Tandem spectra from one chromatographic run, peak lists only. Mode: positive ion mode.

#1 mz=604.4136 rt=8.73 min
261.116 5
337.123 7
365.142 7
422.847 4
473.313 4
601.403 8
601.463 7
602.899 6
604.417 100

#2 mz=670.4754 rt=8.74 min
117.094 1
175.141 1
447.304 1
545.388 1
667.407 1
668.963 1
670.475 100

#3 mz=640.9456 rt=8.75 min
305.166 30
325.201 17
337.114 31
338.121 12
362.870 11
430.860 13
460.825 15
604.423 13
637.521 14
639.439 21
640.943 100

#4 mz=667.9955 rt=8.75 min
117.095 100
175.139 76
226.961 49
255.171 64
331.222 55
337.107 83
389.262 53
447.312 67
665.449 81
665.515 72
666.444 76

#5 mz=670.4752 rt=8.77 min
117.094 1
175.137 1
447.306 1
563.394 1
621.440 1
670.475 100

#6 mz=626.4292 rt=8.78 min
216.927 2
226.960 2
337.116 3
479.001 2
541.017 5
574.414 2
603.427 4
603.925 3
604.434 2
623.051 44
623.361 2
623.447 4
623.891 3
624.053 13
624.429 3
626.431 100

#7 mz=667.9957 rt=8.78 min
117.094 64
157.109 39
175.139 40
186.136 33
331.217 37
371.249 37
389.259 72
447.305 100
505.348 43
563.385 71
621.438 59
622.439 36
665.113 30
665.390 36
665.451 79
665.509 69

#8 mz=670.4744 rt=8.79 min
117.095 1
389.258 1
670.475 100

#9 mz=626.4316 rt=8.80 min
226.959 2
337.115 2
541.013 3
603.426 5
603.925 5
604.427 2
623.048 50
623.383 2
623.436 4
624.047 8
626.429 100

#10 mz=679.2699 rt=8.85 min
337.115 39
338.117 12
365.147 100
366.150 22
675.960 2
676.463 3
677.467 9

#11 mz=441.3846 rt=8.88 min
95.089 2
121.106 3
123.120 4
135.120 3
149.101 4
149.139 4
163.114 2
175.153 3
189.173 2
233.199 7
235.177 6
287.244 8
288.247 3
423.383 4
438.358 7
438.520 3
441.385 100

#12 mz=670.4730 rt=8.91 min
233.086 2
459.337 7
460.331 2
666.769 2
667.103 3
667.434 3
667.474 4
667.966 2
668.466 4
668.541 2
670.475 100

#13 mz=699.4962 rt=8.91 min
117.094 2
226.958 3
337.085 1
337.116 2
459.328 2
460.335 1
467.322 1
696.454 2
696.976 2
697.478 3
697.978 2
699.499 100

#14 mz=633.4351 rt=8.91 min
158.969 6
226.959 18
322.880 4
629.825 4
630.465 6
630.924 4
631.372 5
631.441 32
631.748 5
631.931 8
633.439 100

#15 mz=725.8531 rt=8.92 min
117.096 3
438.287 3
438.803 3
447.311 3
621.434 3
679.472 3
706.172 5
706.498 4
723.489 3
725.852 100

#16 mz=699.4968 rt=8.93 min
99.082 1
117.097 1
186.130 1
226.960 1
313.206 1
337.111 2
349.198 1
409.270 1
447.299 1
505.368 1
669.453 1
670.973 1
696.395 1
696.459 1
697.473 1
697.980 1
699.496 100

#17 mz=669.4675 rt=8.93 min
666.657 3
666.753 6
666.964 3
667.081 4
667.465 8
667.518 3
669.468 100

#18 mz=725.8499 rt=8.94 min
337.114 4
365.138 3
438.300 3
563.390 3
612.439 2
706.156 3
706.838 3
723.521 3
725.851 100

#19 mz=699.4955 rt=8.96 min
117.094 1
175.139 1
226.957 1
337.120 1
389.262 1
447.307 1
563.395 1
699.496 100

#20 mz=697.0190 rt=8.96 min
117.095 99
175.137 63
186.129 58
233.179 52
311.307 34
314.211 39
371.250 41
389.260 93
409.278 42
447.306 98
487.343 55
505.345 100
563.391 44
621.435 45
664.464 34
693.495 46
694.470 37
695.500 51

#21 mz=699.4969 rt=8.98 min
117.094 1
175.138 1
447.302 1
505.349 1
699.496 100

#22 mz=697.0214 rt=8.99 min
117.093 100
175.138 58
186.130 68
226.957 37
233.180 30
313.208 35
331.214 30
371.247 34
389.256 46
447.304 91
448.311 27
505.345 55
506.354 27
621.434 87
622.440 30
693.475 31
694.497 43
695.483 59

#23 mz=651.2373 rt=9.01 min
337.114 100
338.117 21
339.123 3

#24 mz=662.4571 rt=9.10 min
337.111 4
365.148 13
658.453 3
658.962 5
659.447 9
659.523 8
659.940 6
660.463 7
660.513 6
662.459 100

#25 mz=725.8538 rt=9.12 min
117.094 2
175.137 2
331.223 2
351.242 1
389.263 2
390.268 1
409.271 2
438.297 2
447.304 3
467.325 3
496.348 2
505.347 1
554.388 1
563.388 2
679.473 2
680.458 1
722.507 2
725.852 100

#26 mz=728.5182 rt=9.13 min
724.987 3
725.517 64
725.852 79
726.012 2
726.187 57
726.521 28
726.856 15
728.518 100

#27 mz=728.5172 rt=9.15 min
724.987 2
725.515 36
725.852 43
725.993 1
726.186 31
726.521 13
726.855 6
728.518 100

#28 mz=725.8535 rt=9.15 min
99.084 2
117.094 3
175.135 2
186.129 1
313.207 1
380.256 2
389.257 2
409.283 3
438.302 2
447.306 4
467.323 2
505.350 2
563.395 2
621.437 3
679.484 3
723.467 1
723.505 2
725.853 100

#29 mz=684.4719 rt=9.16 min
337.116 3
338.116 3
365.141 3
366.146 4
367.153 3
661.465 3
662.465 2
680.961 6
681.460 8
681.959 2
682.479 3
684.471 100

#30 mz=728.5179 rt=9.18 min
117.096 1
389.266 1
447.305 1
505.348 1
621.431 1
724.988 1
725.517 23
725.852 25
726.186 18
726.522 10
726.857 3
728.518 100

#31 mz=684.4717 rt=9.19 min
337.118 2
365.140 3
366.150 4
661.476 3
680.957 8
681.479 4
682.474 2
684.472 100

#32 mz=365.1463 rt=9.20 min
90.979 39
158.969 26
226.960 12
240.929 5
300.896 5
363.221 9
365.147 100

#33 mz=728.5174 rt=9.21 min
337.113 1
447.307 1
505.351 1
563.396 1
724.985 1
725.517 16
725.853 19
726.186 12
726.520 6
726.855 3
728.518 100

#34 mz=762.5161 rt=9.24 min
216.932 3
226.958 6
337.111 7
727.518 6
728.005 5
728.517 100
729.021 93
729.464 5
729.519 42
730.020 19
730.520 5
736.497 4
759.564 6
760.568 7
762.524 3

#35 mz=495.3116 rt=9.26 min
90.978 15
158.970 20
226.958 14
360.862 4
400.858 6
493.346 6
493.674 5
495.314 100

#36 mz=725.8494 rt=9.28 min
117.094 2
175.137 1
226.959 2
331.218 1
337.114 2
389.263 2
409.279 2
438.300 1
447.305 2
467.321 2
496.339 2
505.349 2
554.890 1
563.386 2
583.412 1
621.438 2
723.411 4
725.852 100

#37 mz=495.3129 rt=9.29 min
90.980 8
158.968 16
184.894 2
226.955 12
342.847 3
360.865 3
382.844 3
495.311 100

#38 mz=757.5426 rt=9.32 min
157.108 1
186.130 1
226.957 1
337.116 1
447.304 1
679.474 1
727.506 2
728.016 2
728.515 2
729.036 1
753.999 1
754.520 2
755.033 1
755.571 2
757.539 100

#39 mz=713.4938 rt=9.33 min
87.048 3
117.094 6
175.137 3
226.959 2
233.183 2
313.208 2
380.253 2
389.261 3
399.220 3
438.289 3
438.796 2
467.319 4
505.346 2
679.476 3
690.488 4
691.007 3
711.503 3
713.494 100

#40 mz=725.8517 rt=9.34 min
117.094 1
380.255 1
389.267 1
409.277 1
438.304 2
438.808 1
447.305 1
467.323 1
467.820 1
496.345 1
496.842 1
505.345 1
554.387 1
621.435 1
679.473 1
680.480 1
723.413 1
725.853 100

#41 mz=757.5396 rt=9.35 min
175.140 1
331.221 1
389.264 1
505.349 1
754.514 1
755.551 1
757.540 100

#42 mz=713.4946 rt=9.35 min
115.078 2
117.093 2
175.136 3
226.958 1
380.256 3
389.263 2
399.223 1
438.301 4
447.299 2
467.321 4
496.343 2
505.353 2
525.360 1
690.491 4
690.989 3
691.498 1
710.501 2
713.495 100

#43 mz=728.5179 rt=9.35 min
725.517 77
725.853 100
726.186 64
726.520 35
726.855 11
728.517 10

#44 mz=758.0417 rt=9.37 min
447.306 1
563.391 1
756.530 1
758.041 100

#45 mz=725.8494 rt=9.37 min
186.130 1
389.260 2
409.280 2
438.301 2
447.304 2
467.324 1
496.340 1
496.844 1
525.372 1
554.382 1
563.394 1
621.431 1
679.488 1
722.823 1
723.158 1
723.409 2
723.512 1
725.852 100

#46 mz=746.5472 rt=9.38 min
117.093 10
157.127 7
186.130 8
389.270 8
447.308 12
505.351 8
563.393 11
621.438 8
679.477 7
713.495 17
714.003 15
725.517 89
725.850 100
726.189 77
726.522 33
726.866 8
727.193 7
737.529 7

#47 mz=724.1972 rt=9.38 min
117.094 63
175.137 57
380.254 92
389.261 79
409.277 100
438.297 83
438.806 71
447.305 85
467.316 67
467.821 63
496.336 96
505.349 67
554.880 61
563.391 65
679.477 54
720.959 58
721.510 79
722.006 60

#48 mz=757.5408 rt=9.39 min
117.094 1
389.261 1
621.432 1
757.539 100

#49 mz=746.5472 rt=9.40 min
117.094 20
175.140 10
226.957 7
233.182 9
389.264 18
390.263 6
447.305 9
505.347 12
563.391 14
621.427 6
679.475 11
713.496 6
725.518 77
725.854 100
726.187 50
726.522 21
726.860 13
744.521 9

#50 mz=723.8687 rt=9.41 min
117.096 29
186.129 28
313.205 28
380.256 36
389.261 30
409.279 54
409.780 34
438.300 76
447.302 46
467.324 46
496.347 39
505.346 32
525.364 47
525.870 31
679.474 31
720.504 90
720.996 52
721.503 100

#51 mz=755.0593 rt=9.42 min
115.078 30
117.095 75
157.107 37
175.137 35
186.131 43
233.184 30
313.209 35
331.221 47
389.260 85
447.308 100
505.349 69
563.392 67
621.431 47
679.473 49
737.528 55
751.531 39
752.178 31
752.515 41

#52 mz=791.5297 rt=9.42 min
184.079 7
226.959 2
756.534 6
757.037 3
757.541 98
758.041 100
758.544 59
759.046 17
759.544 4
789.569 4

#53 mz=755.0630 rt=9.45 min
117.093 65
157.109 77
175.138 74
186.132 34
233.183 42
313.209 40
331.221 49
389.261 99
447.303 100
505.347 75
563.392 57
621.436 64
679.475 63
737.526 40
738.515 38
751.539 58
752.524 65
753.526 38

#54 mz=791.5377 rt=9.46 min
184.076 7
226.958 3
365.152 4
756.537 10
757.039 5
757.429 3
757.540 100
758.043 90
758.542 60
759.050 21
759.547 6
788.046 3
789.219 4
789.573 4

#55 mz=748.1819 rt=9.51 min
157.123 4
186.129 4
226.955 6
389.260 8
447.306 5
725.517 84
725.852 100
725.985 4
726.188 82
726.277 4
726.519 43
726.855 16
727.200 5
744.517 10
744.862 9
745.202 8
745.545 6
745.868 5

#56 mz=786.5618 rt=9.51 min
184.078 7
226.958 1
337.109 1
365.154 1
534.875 1
540.801 2
558.824 1
580.794 1
756.494 1
756.535 1
757.043 2
757.538 10
758.041 5
758.542 2
783.615 3
783.883 1
784.552 3
786.560 100

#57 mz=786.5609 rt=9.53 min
117.093 1
184.079 1
226.957 1
330.895 1
389.260 1
398.882 1
447.306 1
466.877 1
563.392 1
679.477 1
757.540 1
758.036 1
783.549 1
783.612 1
783.888 1
784.561 1
784.633 1
786.561 100

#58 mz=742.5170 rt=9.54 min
87.050 1
226.958 3
265.966 1
331.222 2
447.303 2
621.433 2
622.435 1
679.485 3
719.513 2
720.003 3
725.517 13
725.852 6
726.183 2
737.523 2
738.520 1
739.535 2
740.535 1
742.516 100

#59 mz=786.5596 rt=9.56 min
117.094 1
175.139 1
184.077 1
389.263 1
447.305 1
505.346 1
621.435 1
679.477 1
786.561 100

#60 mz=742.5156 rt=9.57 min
226.956 3
389.260 2
505.350 2
564.397 2
621.433 2
679.490 2
719.506 4
720.009 2
725.516 16
725.850 10
726.183 4
726.519 2
738.521 2
739.509 2
739.584 3
740.530 3
740.586 2
742.516 100

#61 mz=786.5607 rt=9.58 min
117.093 1
389.261 1
505.345 1
563.387 1
621.436 1
786.561 100

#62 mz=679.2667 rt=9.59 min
226.956 3
337.114 46
338.121 11
339.118 4
365.146 100
366.148 21
367.157 3
677.455 3
677.495 3

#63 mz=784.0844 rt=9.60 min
117.095 44
157.108 42
157.127 29
175.138 61
184.079 30
186.128 57
331.221 36
365.145 32
389.263 68
447.306 100
505.345 79
563.395 41
621.429 54
679.479 67
725.851 51
726.182 44
726.519 33
737.519 34

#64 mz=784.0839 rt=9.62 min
117.095 64
157.107 57
175.137 71
184.079 36
186.129 77
233.181 33
389.258 74
447.303 100
505.349 91
563.388 54
564.392 33
621.433 79
622.440 29
679.474 48
725.517 35
726.188 42
737.528 48
738.525 37

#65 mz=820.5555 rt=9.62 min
785.552 3
786.058 3
786.562 100
787.064 81
787.563 49
788.066 20
788.557 4
803.248 3

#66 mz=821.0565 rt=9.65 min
785.551 3
786.050 3
786.559 100
787.062 71
787.565 37
788.064 15
788.568 5
803.246 3

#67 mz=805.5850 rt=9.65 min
117.093 9
157.106 12
175.137 7
186.131 7
233.183 9
389.259 10
447.305 13
505.347 8
563.394 9
621.431 11
679.478 9
725.519 5
737.522 6
771.546 6
802.908 69
803.241 100
803.578 98
803.911 40

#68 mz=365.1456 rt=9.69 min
90.979 76
158.968 52
161.022 5
184.892 10
226.958 19
243.108 6
300.893 9
363.225 5
365.146 100

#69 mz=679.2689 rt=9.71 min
158.968 2
226.959 3
337.114 43
338.114 8
365.145 100
366.148 21

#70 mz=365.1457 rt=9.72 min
90.979 78
158.968 52
161.024 5
184.892 8
226.959 20
243.105 5
300.888 4
365.146 100

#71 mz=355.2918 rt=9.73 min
80.950 7
90.978 12
216.926 5
355.292 100

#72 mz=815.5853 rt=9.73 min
117.092 1
184.079 3
186.132 1
226.959 1
389.263 1
390.267 1
505.347 1
563.395 1
621.430 1
679.469 1
737.515 1
786.554 3
787.062 1
790.871 1
795.557 1
813.552 1
813.610 1
815.582 100

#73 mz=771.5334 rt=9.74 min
158.967 4
226.958 13
337.115 2
362.935 4
430.925 3
725.515 5
725.854 11
726.186 7
726.523 3
726.848 2
745.202 5
745.535 2
748.534 5
749.538 2
768.863 4
769.203 5
769.534 4
771.537 100

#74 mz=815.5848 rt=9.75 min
117.096 1
184.079 2
186.129 1
226.961 1
270.986 1
389.259 1
505.347 1
621.433 1
622.436 1
679.472 1
737.522 1
786.569 1
815.582 100

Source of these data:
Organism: Homo sapiens
Acquired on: impact
Sample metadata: method: C18 RP-UHPLC, positive mode, Bruker Maxis Impact; material: Stool
Project: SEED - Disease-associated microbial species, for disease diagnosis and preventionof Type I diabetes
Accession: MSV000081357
